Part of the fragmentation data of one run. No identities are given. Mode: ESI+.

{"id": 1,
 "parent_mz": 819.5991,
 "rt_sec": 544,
 "peak_mz": [184.0740, 185.0771, 421.2936, 422.2983, 423.3033, 631.5596, 633.5828],
 "abundance": [247, 41, 999, 273, 52, 22, 51]}

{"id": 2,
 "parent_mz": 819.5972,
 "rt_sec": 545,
 "peak_mz": [124.9988, 184.0735, 185.0776, 421.2913, 422.2949, 631.5746, 633.5812, 634.5790, 764.5930, 816.6965],
 "abundance": [82, 999, 94, 323, 97, 40, 197, 56, 43, 46]}

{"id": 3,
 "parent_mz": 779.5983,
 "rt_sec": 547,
 "peak_mz": [125.0023, 184.0722, 185.0779, 186.0786, 381.2938, 421.2928, 422.2958, 423.3075, 720.5312],
 "abundance": [49, 999, 65, 38, 92, 517, 158, 38, 32]}

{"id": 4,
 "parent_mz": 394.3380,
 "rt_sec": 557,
 "peak_mz": [86.0979, 125.0002, 184.0731, 185.0762, 236.2377, 237.2447, 250.2527, 264.2687, 265.2755, 368.3913],
 "abundance": [42, 139, 999, 70, 301, 37, 93, 289, 66, 27]}

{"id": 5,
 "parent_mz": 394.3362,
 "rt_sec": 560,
 "peak_mz": [95.0871, 98.9813, 124.9997, 184.0729, 185.0764, 236.2368, 237.2402, 250.2540, 264.2692, 265.2757],
 "abundance": [33, 34, 102, 999, 52, 315, 71, 52, 296, 65]}

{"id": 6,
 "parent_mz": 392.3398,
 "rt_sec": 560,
 "peak_mz": [125.0000, 184.0736, 185.0742, 236.2374, 237.2364, 250.2546, 264.2686, 340.3555],
 "abundance": [162, 999, 61, 406, 44, 79, 310, 55]}

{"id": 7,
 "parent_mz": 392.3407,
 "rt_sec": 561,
 "peak_mz": [82.0647, 86.0956, 124.9988, 184.0731, 185.0759, 236.2385, 237.2431, 250.2539, 264.2689, 265.2675],
 "abundance": [41, 61, 156, 999, 39, 331, 80, 120, 254, 47]}

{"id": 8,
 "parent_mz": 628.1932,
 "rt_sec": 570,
 "peak_mz": [223.0638, 225.0427, 285.0098, 299.0630, 300.0633, 355.0706, 356.0723, 357.0688, 359.0292, 371.1012],
 "abundance": [639, 292, 552, 599, 163, 999, 301, 246, 277, 251]}

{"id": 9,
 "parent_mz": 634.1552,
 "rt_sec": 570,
 "peak_mz": [223.0632, 225.0568, 231.0838, 299.0600, 300.0636, 301.0605, 357.0748, 359.0650, 423.3101, 634.1509],
 "abundance": [101, 94, 158, 78, 74, 127, 113, 88, 109, 999]}

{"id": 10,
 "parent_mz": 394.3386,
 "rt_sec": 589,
 "peak_mz": [86.0974, 98.9856, 125.0003, 184.0742, 185.0772, 236.2380, 237.2416, 250.2549, 264.2695, 265.2715],
 "abundance": [79, 41, 190, 999, 77, 416, 91, 43, 318, 86]}

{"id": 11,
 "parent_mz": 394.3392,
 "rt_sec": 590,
 "peak_mz": [81.0708, 86.0959, 124.9990, 184.0727, 185.0757, 236.2383, 237.2395, 250.2532, 264.2690, 265.2716],
 "abundance": [22, 44, 135, 999, 64, 326, 96, 55, 215, 70]}

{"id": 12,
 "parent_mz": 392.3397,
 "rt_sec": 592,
 "peak_mz": [86.0984, 124.9994, 184.0730, 236.2374, 237.2417, 250.2549, 264.2676],
 "abundance": [48, 197, 999, 396, 116, 53, 269]}

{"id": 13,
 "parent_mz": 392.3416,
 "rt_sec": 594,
 "peak_mz": [82.0655, 86.0944, 125.0008, 184.0739, 185.0750, 236.2358, 236.2680, 250.2523, 264.2694, 368.3925],
 "abundance": [54, 76, 114, 999, 61, 323, 49, 85, 266, 59]}

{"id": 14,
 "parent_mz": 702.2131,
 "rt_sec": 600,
 "peak_mz": [223.0642, 225.0428, 285.0089, 299.0622, 300.0630, 355.0720, 356.0699, 357.0713, 359.0280, 371.0984],
 "abundance": [400, 244, 405, 735, 263, 999, 561, 203, 524, 231]}

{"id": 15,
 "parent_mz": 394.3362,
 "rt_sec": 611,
 "peak_mz": [86.0936, 124.9994, 184.0740, 185.0748, 236.2380, 250.2538, 264.2669, 265.2724],
 "abundance": [58, 176, 999, 81, 355, 52, 224, 52]}

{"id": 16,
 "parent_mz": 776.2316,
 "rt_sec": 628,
 "peak_mz": [184.0730, 223.0642, 225.0412, 299.0626, 355.0717, 356.0726, 357.0671, 359.0290, 371.1003, 429.0869],
 "abundance": [672, 379, 279, 692, 999, 349, 257, 450, 259, 260]}

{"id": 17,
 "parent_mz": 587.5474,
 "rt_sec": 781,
 "peak_mz": [365.1060, 587.5470],
 "abundance": [54, 999]}

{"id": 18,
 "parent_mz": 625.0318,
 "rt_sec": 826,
 "peak_mz": [393.9708, 475.9932, 477.9890, 540.0060, 558.0155, 622.0286, 623.0316],
 "abundance": [22, 25, 43, 108, 40, 999, 175]}

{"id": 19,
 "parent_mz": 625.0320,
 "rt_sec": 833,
 "peak_mz": [393.9707, 455.9877, 475.9940, 477.9898, 540.0058, 558.0168, 622.0291, 623.0320],
 "abundance": [23, 23, 26, 44, 120, 39, 999, 175]}

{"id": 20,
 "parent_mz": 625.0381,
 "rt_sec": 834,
 "peak_mz": [393.9714, 455.9866, 475.9940, 477.9899, 540.0059, 558.0162, 622.0290, 623.0322],
 "abundance": [23, 22, 25, 47, 120, 37, 999, 174]}

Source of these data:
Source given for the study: food metagenome
Acquired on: maXis
Sample: material: yogurt; extract: ethanol; method: C18 reversed-phase UHPLC, maXis Impact, positive mode
Title: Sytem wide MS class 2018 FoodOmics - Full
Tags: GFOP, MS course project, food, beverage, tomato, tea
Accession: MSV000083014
